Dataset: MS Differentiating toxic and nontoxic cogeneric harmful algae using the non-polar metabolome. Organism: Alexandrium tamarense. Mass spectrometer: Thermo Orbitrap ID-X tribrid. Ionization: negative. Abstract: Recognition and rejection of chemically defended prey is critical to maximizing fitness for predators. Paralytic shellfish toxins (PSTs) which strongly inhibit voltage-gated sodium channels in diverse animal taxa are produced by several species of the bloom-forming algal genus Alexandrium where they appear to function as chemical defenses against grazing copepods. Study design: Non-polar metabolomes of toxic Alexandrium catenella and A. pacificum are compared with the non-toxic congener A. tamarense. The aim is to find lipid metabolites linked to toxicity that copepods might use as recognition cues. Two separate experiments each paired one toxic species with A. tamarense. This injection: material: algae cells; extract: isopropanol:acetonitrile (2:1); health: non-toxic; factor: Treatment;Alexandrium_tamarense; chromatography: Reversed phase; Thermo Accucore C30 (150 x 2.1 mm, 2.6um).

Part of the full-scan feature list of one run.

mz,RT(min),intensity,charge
626.492,4.84,1.1e5,-
593.082,4.84,1.1e5,-
1067.647,4.84,9.8e4,1
637.461,4.85,3.9e5,1
513.457,4.85,2.0e5,-
405.017,4.85,1.5e5,-
704.508,4.85,1.4e5,1
591.471,4.85,1.2e5,-
750.498,4.85,9.6e4,1
397.889,4.85,9.6e4,-
268.986,4.85,8.5e4,-
821.546,4.86,1.3e5,1
566.478,4.86,1.1e5,1
950.673,4.86,1.1e5,1
370.994,4.86,8.1e4,-
248.961,4.87,4.0e5,-
677.515,4.87,1.8e5,1
1035.643,4.87,9.9e4,1
747.589,4.87,9.3e4,1
903.582,4.88,1.1e5,1
473.005,4.88,9.7e4,-
830.556,4.89,9.9e4,1
180.989,4.89,8.4e4,-
212.911,4.90,1.9e5,-
250.995,4.90,9.7e4,-
200.859,4.92,1.2e5,-
337.029,4.92,9.5e4,-
601.029,4.92,9.4e4,-
242.987,4.92,9.2e4,-
547.022,4.92,8.7e4,-
1013.550,4.93,2.9e5,1
341.004,4.93,1.8e5,-
750.529,4.93,1.0e5,1
810.276,4.94,4.0e5,1
967.508,4.94,1.6e5,1
1107.703,4.94,1.2e5,-
933.539,4.94,1.1e5,1
692.508,4.95,2.9e5,1
159.975,4.95,2.8e5,-
721.468,4.95,2.2e5,1
738.498,4.95,2.2e5,1
971.554,4.95,2.0e5,1
156.981,4.95,1.8e5,-
844.532,4.95,1.1e5,1
1069.663,4.95,1.0e5,1
988.537,4.95,9.2e4,-
578.515,4.95,8.3e4,-
652.484,4.96,3.5e5,-
614.492,4.96,3.1e5,1
1201.942,4.96,1.2e5,1
537.018,4.96,8.9e4,-
877.512,4.96,8.6e4,1
1108.706,4.97,9.6e4,-
336.993,4.97,8.0e4,-
938.536,4.98,3.9e5,1
983.539,4.98,1.6e5,1
957.524,4.98,1.2e5,1
1285.763,4.98,1.1e5,1
1606.129,4.99,1.9e5,1
1006.523,4.99,1.6e5,1
860.519,4.99,1.4e5,1
1628.110,4.99,1.1e5,1
513.036,4.99,9.2e4,-
699.476,4.99,8.6e4,1
368.999,4.99,8.4e4,-
580.494,5.00,1.9e5,1
690.463,5.00,1.6e5,1
1011.571,5.00,1.5e5,1
987.534,5.00,1.2e5,-
700.492,5.01,3.4e5,1
637.461,5.01,1.8e5,1
814.470,5.01,1.4e5,1
209.004,5.01,9.0e4,-
999.534,5.02,4.0e5,1
768.480,5.02,2.4e5,1
204.989,5.02,1.3e5,-
823.482,5.02,1.3e5,1
799.558,5.02,1.1e5,-
449.023,5.02,8.4e4,-
499.020,5.02,8.4e4,-
315.007,5.02,8.1e4,-
606.510,5.03,1.6e5,-
323.013,5.03,1.5e5,-
273.017,5.03,1.1e5,-
650.536,5.03,8.9e4,-
753.512,5.04,2.1e5,1
821.499,5.04,8.0e4,-
742.539,5.05,1.8e5,1
244.986,5.05,8.5e4,-
320.998,5.05,8.0e4,-
727.496,5.06,1.6e5,1
814.561,5.06,1.3e5,1
467.014,5.06,8.1e4,-
617.482,5.06,8.0e4,-
1069.663,5.07,1.7e5,1
455.014,5.07,1.5e5,-
483.009,5.07,1.0e5,-
988.710,5.07,9.5e4,1
795.484,5.07,8.8e4,1
515.016,5.07,8.0e4,-
703.496,5.08,4.8e5,1
192.989,5.08,1.4e5,-
1001.541,5.08,9.1e4,-
771.484,5.09,2.8e5,1
702.500,5.09,1.3e5,-
855.545,5.09,1.1e5,1
1069.613,5.10,8.7e4,1
745.571,5.10,8.2e4,1
787.558,5.11,4.6e5,1
716.524,5.11,1.4e5,-
1005.683,5.11,1.3e5,1
662.536,5.11,1.3e5,1
218.989,5.11,8.7e4,-
730.524,5.11,8.5e4,1
373.010,5.12,1.7e5,-
771.587,5.12,1.7e5,1
291.008,5.12,1.7e5,-
693.579,5.12,1.5e5,-
276.992,5.12,1.3e5,-
801.565,5.12,1.2e5,-
241.011,5.12,1.1e5,-
651.026,5.12,8.6e4,-
259.002,5.12,1.6e5,-
437.023,5.12,1.4e5,-
469.030,5.12,1.3e5,-
1035.643,5.13,2.6e5,-
844.607,5.13,2.2e5,1
1005.634,5.13,1.9e5,1
1173.291,5.13,1.9e5,1
385.010,5.13,8.4e4,-
981.524,5.14,3.3e5,1
694.582,5.14,8.2e4,-
308.998,5.16,1.4e5,-
440.998,5.16,9.3e4,-
401.005,5.16,9.2e4,-
497.025,5.16,8.1e4,-
805.668,5.17,2.2e5,1
1080.698,5.17,1.4e5,1
387.026,5.17,1.2e5,-
226.995,5.17,1.1e5,-
194.989,5.17,9.3e4,-
647.051,5.17,8.0e4,-
332.998,5.18,9.9e4,-
447.027,5.18,9.7e4,-
691.563,5.19,4.6e5,1
423.007,5.19,1.4e5,-
613.331,5.20,2.0e5,2
652.513,5.20,1.6e5,1
653.480,5.20,1.5e5,1
1249.652,5.20,1.3e5,1
921.542,5.20,1.1e5,1
853.554,5.21,3.0e5,1
698.503,5.21,1.4e5,-
419.032,5.21,1.1e5,-
831.572,5.22,2.0e5,1
1436.165,5.22,1.4e5,1
749.534,5.22,1.4e5,-
511.485,5.22,1.3e5,1
817.504,5.22,1.0e5,1
627.464,5.22,8.6e4,-
649.513,5.23,4.0e5,1
753.555,5.23,2.6e5,1
642.531,5.23,1.4e5,1
574.497,5.23,1.0e5,-
1623.254,5.23,8.0e4,1
571.497,5.24,2.4e5,1
1086.648,5.24,1.3e5,1
638.536,5.24,1.1e5,1
368.999,5.24,1.0e5,-
598.516,5.24,9.6e4,-
1035.643,5.25,4.7e5,1
1018.661,5.25,4.4e5,1
1115.609,5.25,3.7e5,1
635.489,5.25,3.1e5,1
983.539,5.25,2.1e5,-
1279.974,5.25,1.8e5,1
1252.977,5.25,1.4e5,-
731.594,5.25,1.2e5,1
1011.571,5.25,1.1e5,1
844.571,5.25,1.1e5,1
940.645,5.25,1.0e5,1
411.384,5.25,9.8e4,-
1626.110,5.25,3.3e5,1
1490.058,5.25,3.1e5,1
984.542,5.26,2.3e5,-
746.487,5.26,1.6e5,-
1542.024,5.26,1.5e5,-
986.558,5.26,1.5e5,1
1976.189,5.26,1.3e5,1
1543.026,5.27,2.4e5,-
1684.082,5.27,1.5e5,1
1089.505,5.27,1.5e5,-
1023.519,5.28,3.6e5,-
1860.208,5.28,2.6e5,1
826.569,5.28,1.9e5,1
793.474,5.28,1.4e5,-
782.525,5.28,1.2e5,-
1837.065,5.29,4.3e5,1
1859.206,5.29,1.4e5,-
764.581,5.29,1.4e5,-
945.203,5.29,1.1e5,-
669.467,5.29,9.8e4,-
749.467,5.29,9.0e4,-
1934.061,5.29,8.2e4,-
998.522,5.30,1.5e5,-
951.514,5.30,1.5e5,1
1090.508,5.30,1.0e5,-
961.962,5.30,8.9e4,-
711.027,5.30,8.1e4,-
970.519,5.31,5.1e5,-
200.859,5.31,1.9e5,-
1028.496,5.31,1.7e5,-
1699.092,5.31,1.5e5,1
1072.514,5.31,1.2e5,-
1103.520,5.31,1.1e5,-
1382.771,5.31,1.1e5,1
1041.510,5.31,1.1e5,-
1086.532,5.31,9.1e4,-
971.522,5.32,5.0e5,-
1836.062,5.32,3.2e5,-
173.435,5.32,2.3e5,-
1065.512,5.32,1.9e5,1
1008.535,5.32,1.8e5,1
1050.546,5.32,1.8e5,1
1053.455,5.32,1.5e5,1
1930.047,5.32,1.3e5,1
1036.531,5.32,1.1e5,1
1840.070,5.33,1.4e5,-
997.519,5.33,1.3e5,-
1794.099,5.33,1.3e5,-
1027.493,5.33,1.3e5,-
383.014,5.33,8.1e4,-
1071.511,5.34,2.3e5,-
1634.161,5.35,1.3e5,1
1104.523,5.35,9.8e4,-
994.634,5.36,1.5e5,1
884.564,5.37,4.3e5,1
1517.057,5.37,2.6e5,1
722.503,5.37,2.1e5,1
1403.847,5.37,1.9e5,1
952.552,5.37,1.2e5,-
676.513,5.37,1.2e5,-
570.510,5.38,1.9e5,-
1741.104,5.38,1.9e5,1
775.558,5.38,1.7e5,-
598.497,5.38,1.3e5,-
1592.041,5.38,9.9e4,1
947.678,5.38,9.8e4,-
1744.110,5.38,8.8e4,-
900.658,5.39,4.4e5,1
626.536,5.39,4.0e5,1
1354.006,5.39,2.8e5,1
982.526,5.39,1.7e5,-
987.561,5.39,1.6e5,-
981.523,5.39,1.6e5,-
800.626,5.39,1.3e5,1
1380.005,5.39,1.3e5,1
1326.013,5.39,1.2e5,1
1625.050,5.39,1.2e5,1
1833.055,5.39,1.1e5,-
616.507,5.39,1.1e5,-
1534.059,5.39,1.0e5,1
1853.053,5.39,9.8e4,-
1566.967,5.39,9.2e4,-
224.996,5.39,8.3e4,-
694.523,5.39,8.0e4,-
843.490,5.40,2.1e5,1
796.503,5.40,2.0e5,-
925.511,5.40,1.2e5,-
1012.574,5.40,8.9e4,-
1015.566,5.40,8.5e4,-
929.493,5.41,2.8e5,1
173.435,5.41,2.4e5,-
160.974,5.41,1.0e5,-
1013.550,5.41,9.3e4,-
986.513,5.42,2.8e5,1
1848.044,5.42,2.8e5,1
1869.054,5.42,1.7e5,1
1276.892,5.42,1.4e5,-
1002.553,5.42,1.3e5,1
156.981,5.42,9.7e4,-
231.932,5.42,8.8e4,-
746.502,5.42,8.8e4,-
948.681,5.42,8.8e4,-
759.045,5.42,8.4e4,-
776.514,5.42,8.2e4,-
1908.065,5.43,2.9e5,1
1060.496,5.43,1.9e5,-
915.552,5.43,1.8e5,1
923.514,5.43,1.6e5,1
897.662,5.43,1.5e5,1
1609.039,5.43,1.3e5,-
719.483,5.43,1.2e5,1
1052.530,5.43,1.0e5,-
170.833,5.43,1.0e5,-
1917.035,5.43,9.8e4,-
555.007,5.43,9.6e4,-
1640.056,5.43,8.8e4,-
869.561,5.44,4.0e5,1
1851.048,5.44,2.4e5,1
159.975,5.44,2.3e5,-
999.535,5.44,1.5e5,1
1013.514,5.44,1.3e5,1
284.997,5.44,9.2e4,-
1643.147,5.44,9.1e4,-
777.510,5.45,8.4e4,-
581.022,5.45,8.0e4,-
791.545,5.46,3.9e5,1
1892.071,5.46,3.1e5,1
963.500,5.46,1.1e5,-
619.019,5.46,8.9e4,-
1235.895,5.46,8.4e4,-
168.836,5.46,8.4e4,-
467.284,5.47,3.8e5,1
1289.905,5.47,3.6e5,1
986.540,5.47,2.5e5,1
1059.494,5.47,2.4e5,-
1041.582,5.47,1.7e5,1
712.524,5.47,1.1e5,-
1644.148,5.47,1.0e5,-
486.258,5.47,8.1e4,-
701.492,5.48,3.3e5,1
825.498,5.48,2.7e5,1
1305.900,5.48,1.9e5,1
711.521,5.48,1.5e5,-
1011.571,5.48,1.4e5,1
957.517,5.48,1.3e5,1
1061.499,5.48,1.1e5,-
1081.742,5.48,8.5e4,-
1097.518,5.48,8.1e4,-
1273.874,5.48,2.3e5,1
1762.095,5.48,1.2e5,1
1619.039,5.48,1.1e5,-
1466.973,5.48,1.0e5,-
837.568,5.49,5.1e5,1
754.531,5.49,3.2e5,-
633.557,5.49,1.8e5,1
345.104,5.49,1.6e5,-
1380.022,5.49,1.5e5,1
1127.481,5.49,1.3e5,1
465.018,5.49,1.2e5,-
1036.535,5.49,1.1e5,-
997.693,5.49,1.1e5,1
435.007,5.49,1.0e5,-
1131.603,5.50,1.0e5,1
761.605,5.50,9.3e4,1
881.575,5.51,3.7e5,1
827.539,5.51,3.1e5,1
1019.501,5.51,1.4e5,1
785.603,5.51,1.1e5,1
368.999,5.51,9.3e4,-
854.558,5.51,8.6e4,-
951.545,5.52,2.6e5,1
823.515,5.52,2.2e5,1
501.036,5.52,9.9e4,-
880.578,5.52,9.5e4,-
451.039,5.52,9.1e4,-
283.001,5.52,8.2e4,-
248.961,5.53,2.2e5,-
947.678,5.53,1.2e5,1
341.145,5.53,9.6e4,-
299.099,5.54,3.3e5,-
320.998,5.54,8.8e4,-
844.594,5.54,8.8e4,-
212.911,5.55,1.3e5,-
593.082,5.55,9.5e4,-
209.004,5.56,9.5e4,-
884.564,5.57,1.7e5,1
300.992,5.57,9.4e4,-
449.023,5.57,8.5e4,-
1009.555,5.58,2.0e5,1
1035.532,5.58,1.8e5,-
355.019,5.58,1.5e5,-
337.029,5.58,9.1e4,-
351.008,5.58,8.6e4,-
696.471,5.59,2.1e5,-
204.989,5.59,1.3e5,-
273.017,5.59,9.3e4,-
417.017,5.59,8.0e4,-
969.550,5.60,5.0e5,1
691.500,5.60,4.0e5,1
293.176,5.60,2.4e5,-
986.541,5.60,1.9e5,1
789.565,5.60,1.6e5,1
645.495,5.60,1.4e5,-
192.989,5.60,1.3e5,-
218.989,5.60,1.0e5,-
397.889,5.60,9.4e4,-
305.023,5.60,8.0e4,-
759.488,5.60,8.0e4,-
1153.943,5.61,4.8e5,1
745.610,5.61,1.8e5,1
787.594,5.61,1.4e5,-
1152.946,5.61,1.4e5,-
677.479,5.61,1.1e5,-
1156.651,5.61,9.4e4,1
1179.942,5.61,8.9e4,1
899.533,5.61,8.8e4,1
1088.664,5.61,2.6e5,1
583.038,5.61,9.2e4,-
